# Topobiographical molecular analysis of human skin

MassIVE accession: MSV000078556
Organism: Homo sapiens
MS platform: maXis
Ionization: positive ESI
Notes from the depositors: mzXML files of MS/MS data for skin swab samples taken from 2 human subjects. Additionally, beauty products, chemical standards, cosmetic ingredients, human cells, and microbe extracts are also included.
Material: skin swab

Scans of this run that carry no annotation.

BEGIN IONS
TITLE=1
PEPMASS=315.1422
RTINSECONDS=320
149.0600 100
105.0332 31
150.0636 12
177.0923 4
END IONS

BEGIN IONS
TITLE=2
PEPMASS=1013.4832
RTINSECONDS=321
593.2650 100
119.0874 78
948.8788 73
115.0548 69
117.0711 66
181.1013 63
774.3409 62
271.1475 59
105.0711 57
206.1111 57
273.1597 53
533.2528 53
331.2019 51
833.3444 50
159.0803 49
217.1086 49
1010.4710 44
391.2350 43
END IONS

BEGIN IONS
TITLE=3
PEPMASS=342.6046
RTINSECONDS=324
163.0757 100
105.0329 49
149.0583 30
164.0797 16
340.1169 16
220.9881 11
155.1044 10
106.0365 10
325.2011 9
277.2142 8
283.0217 8
291.1312 7
341.0822 7
173.1224 7
215.1268 6
300.1497 6
141.0927 6
159.0786 6
END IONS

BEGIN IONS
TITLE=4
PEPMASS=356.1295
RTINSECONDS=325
149.0601 100
105.0330 46
197.0104 8
339.2427 8
157.1385 7
209.1237 6
88.0903 6
185.1562 6
252.1206 6
295.1346 6
312.1730 6
141.1658 5
125.0943 5
293.0656 5
311.0744 5
320.2379 5
348.6711 5
164.9832 5
END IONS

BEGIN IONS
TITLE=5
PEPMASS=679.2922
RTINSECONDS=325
365.1361 100
337.1055 55
366.1396 31
338.1050 18
367.1379 8
365.2246 7
526.3184 7
127.9537 5
539.2930 5
561.7412 5
677.3922 5
354.2101 4
345.1491 4
201.1416 4
368.2205 4
525.2560 4
136.0836 4
300.1532 4
END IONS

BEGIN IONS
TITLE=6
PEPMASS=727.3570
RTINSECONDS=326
225.1589 100
434.0764 86
337.0995 82
667.2989 55
129.0666 47
145.0994 47
710.4081 47
345.2033 41
693.4876 40
155.0829 38
159.1163 35
581.3008 35
339.1120 34
427.2149 34
486.1082 33
711.3961 33
95.0549 32
153.0995 32
END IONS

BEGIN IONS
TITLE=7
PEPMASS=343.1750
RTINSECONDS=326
163.0755 100
105.0341 60
291.1909 10
164.0776 9
260.1329 9
132.1141 8
257.1431 8
297.2013 8
327.2713 8
328.2613 8
108.9161 8
105.0723 7
196.0447 7
263.2337 7
264.1473 7
265.0141 7
297.1465 7
311.1649 7
END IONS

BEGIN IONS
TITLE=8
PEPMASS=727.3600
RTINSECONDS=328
105.0696 100
129.0694 96
183.1143 62
416.0634 62
607.2709 58
291.1652 57
696.5493 57
115.0768 55
235.0064 55
143.0835 53
144.0938 51
454.9762 51
207.1100 49
320.6899 49
377.9037 49
487.2384 47
116.0386 45
193.1242 45
END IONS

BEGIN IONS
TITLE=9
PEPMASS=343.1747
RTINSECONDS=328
163.0762 100
105.0340 64
164.0808 17
323.2588 9
106.0353 8
182.0579 8
324.1818 8
138.0997 7
289.1838 7
160.9903 7
202.0677 7
240.2415 7
282.1567 7
301.1428 7
147.0806 7
171.0864 7
273.1945 6
152.1219 6
END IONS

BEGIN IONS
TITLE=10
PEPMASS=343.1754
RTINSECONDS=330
163.0760 100
105.0335 57
106.0359 13
164.0788 12
323.1171 11
291.2092 9
322.1835 8
154.1272 8
323.2320 8
169.1207 8
214.9984 8
324.1208 7
154.0951 7
165.0839 7
215.0305 7
137.0618 7
154.9255 7
155.1062 7
END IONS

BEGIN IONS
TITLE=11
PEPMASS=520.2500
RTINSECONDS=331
149.0599 100
293.1028 58
337.1281 29
105.0341 27
193.0835 25
517.3129 18
275.1798 17
338.1347 16
106.0378 15
369.1306 14
503.1919 13
104.9826 12
487.3035 12
295.1141 12
163.0773 11
279.1521 11
187.1202 10
318.1738 10
END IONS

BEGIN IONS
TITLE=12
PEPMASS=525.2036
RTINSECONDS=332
523.3281 100
107.0874 74
109.0635 50
324.0671 39
507.3681 39
261.1184 34
185.0831 33
217.1262 33
395.2192 33
105.0344 32
294.1755 32
469.2131 32
227.1301 30
249.1741 30
274.1023 30
143.1040 29
164.0982 29
171.1358 29
END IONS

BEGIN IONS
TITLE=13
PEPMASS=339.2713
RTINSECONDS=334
337.1039 100
337.2345 9
END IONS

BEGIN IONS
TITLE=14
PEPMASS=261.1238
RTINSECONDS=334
209.1111 100
129.0445 90
177.1628 86
123.1195 83
201.1670 83
181.0933 76
227.9909 76
111.0807 72
207.1300 72
259.0950 72
259.1718 72
129.0942 69
246.0297 69
91.0522 66
245.2417 66
END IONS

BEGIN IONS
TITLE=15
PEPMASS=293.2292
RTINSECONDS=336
151.1115 100
177.1260 74
223.1313 57
275.1986 41
291.1920 38
247.2079 37
277.2120 26
248.2061 24
291.1516 24
149.0969 22
137.0951 21
111.0786 19
161.0985 19
263.2046 19
95.0546 19
163.1135 18
238.1288 16
257.1929 16
END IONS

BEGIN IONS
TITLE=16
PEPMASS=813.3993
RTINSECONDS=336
119.0848 100
251.1787 65
753.3006 60
181.1013 57
454.2367 57
311.1964 56
312.1949 56
173.1315 51
393.2090 51
130.0782 50
732.3342 46
117.0724 43
143.0835 41
810.4307 41
169.0985 40
252.1826 39
209.1359 37
507.1055 35
END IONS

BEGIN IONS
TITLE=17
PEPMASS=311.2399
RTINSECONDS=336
293.2110 100
294.2174 19
265.2170 15
105.0702 15
275.2108 15
239.1732 13
158.1196 10
255.1796 10
139.0758 10
145.0788 10
180.1553 10
232.1378 10
153.0897 9
177.1292 9
179.1399 9
163.1139 9
209.1524 9
248.0173 9
END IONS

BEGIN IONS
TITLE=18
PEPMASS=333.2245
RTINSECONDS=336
149.0599 100
105.0333 30
150.0618 8
106.0355 6
279.2281 5
315.1984 4
207.1415 4
263.2079 4
106.1082 4
194.1258 4
247.0850 4
153.0307 3
235.0582 3
143.1025 3
302.0508 3
307.1476 3
END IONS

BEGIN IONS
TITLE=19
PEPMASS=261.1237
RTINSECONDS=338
199.1323 100
101.0595 97
115.1536 83
217.1447 83
245.0670 83
135.0811 80
245.1448 80
210.0534 77
259.0854 67
98.9677 63
174.0798 63
209.1495 63
END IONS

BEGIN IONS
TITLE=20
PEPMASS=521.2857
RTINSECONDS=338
163.0763 100
503.2248 73
504.2321 44
369.1340 22
164.0808 20
221.1153 20
305.1002 20
261.1096 19
117.0922 19
205.1061 17
409.1224 17
480.4783 17
505.3189 15
265.1049 15
509.9872 15
519.3214 15
284.9961 14
149.0241 13
END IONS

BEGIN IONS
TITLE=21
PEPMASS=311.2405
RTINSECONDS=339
293.2114 100
294.2119 38
149.0701 16
308.9005 14
212.1393 12
249.0465 10
195.1494 9
265.2181 9
107.0883 9
147.1149 9
248.2147 9
117.0668 9
230.1985 9
251.2024 9
143.1049 8
145.0453 8
177.9815 8
233.0567 8
END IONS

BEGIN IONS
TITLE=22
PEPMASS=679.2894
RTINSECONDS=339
365.1375 100
337.1032 55
366.1379 36
338.1051 15
370.6680 6
229.1664 6
677.4174 6
124.0878 6
159.1163 6
223.1413 6
109.0626 5
212.0871 5
147.1192 5
316.3394 5
388.1299 5
219.1143 5
95.0840 5
214.0753 5
END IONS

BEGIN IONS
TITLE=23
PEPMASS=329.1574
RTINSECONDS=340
149.0600 100
105.0340 24
163.0760 20
119.0510 15
295.2179 8
155.1091 5
151.1108 5
241.1330 5
292.7621 5
294.2643 5
164.0791 5
257.1131 5
288.1771 5
315.1840 5
123.1218 5
138.0997 5
247.2034 5
265.0790 5
END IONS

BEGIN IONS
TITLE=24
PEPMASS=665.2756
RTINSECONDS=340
351.1201 100
352.1256 52
337.1033 48
663.3754 12
219.1202 10
338.1058 9
201.1050 8
237.1603 7
482.3194 7
337.1980 7
446.2561 7
161.1014 7
301.1551 7
366.1555 7
463.2927 7
343.1536 6
418.1955 6
422.2265 6
END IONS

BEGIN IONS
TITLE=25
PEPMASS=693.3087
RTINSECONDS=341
365.1361 100
351.1193 71
366.1395 35
352.1215 20
691.4397 16
377.2195 13
156.1084 11
379.1919 11
107.0874 11
199.8831 11
546.6646 11
97.0661 10
307.1800 10
316.1909 10
349.1391 10
523.3940 10
540.2401 10
549.2198 10
END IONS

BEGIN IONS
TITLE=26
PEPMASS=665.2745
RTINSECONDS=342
337.1052 100
351.1202 98
352.1214 47
338.1088 15
353.1311 8
547.2272 7
295.1962 7
414.1918 7
365.1255 6
359.2424 6
417.1836 6
439.7567 6
609.2717 6
215.1035 6
309.1451 6
350.8092 6
287.1620 6
424.2309 6
END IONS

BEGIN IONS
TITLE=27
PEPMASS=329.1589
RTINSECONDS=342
149.0598 100
163.0753 52
105.0335 36
119.0488 32
164.0769 13
91.0536 10
218.2028 6
95.0899 5
187.0931 5
217.1438 5
92.0568 5
97.0700 5
151.0644 5
294.2234 5
150.0606 4
158.9859 4
170.0685 4
179.0921 4
END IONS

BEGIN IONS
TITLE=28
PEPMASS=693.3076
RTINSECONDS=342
365.1347 100
351.1188 51
366.1375 43
352.1297 20
291.1870 10
483.1757 9
367.1425 8
323.0979 8
409.2093 8
503.9583 8
561.6188 7
690.3634 7
165.0931 7
291.2704 7
370.2470 7
514.2320 7
375.1373 6
437.3043 6
END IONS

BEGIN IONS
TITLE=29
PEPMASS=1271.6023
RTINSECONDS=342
1151.4917 100
1031.4429 82
1212.5209 72
193.0994 68
201.1276 62
1032.4467 62
971.4130 60
1152.5021 57
1092.4534 54
1211.5126 54
590.3101 52
911.3906 48
167.0867 45
235.1070 45
213.1280 44
1268.5779 42
530.3019 40
973.4255 40
END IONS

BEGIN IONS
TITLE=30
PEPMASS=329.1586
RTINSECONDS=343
149.0590 100
163.0744 42
105.0332 36
119.0490 30
91.0551 13
309.1782 8
150.0567 8
139.1133 6
311.1562 6
275.2013 6
276.2066 6
215.1501 5
217.1965 5
149.1010 5
260.0945 5
92.0537 5
196.1478 5
225.1387 5
END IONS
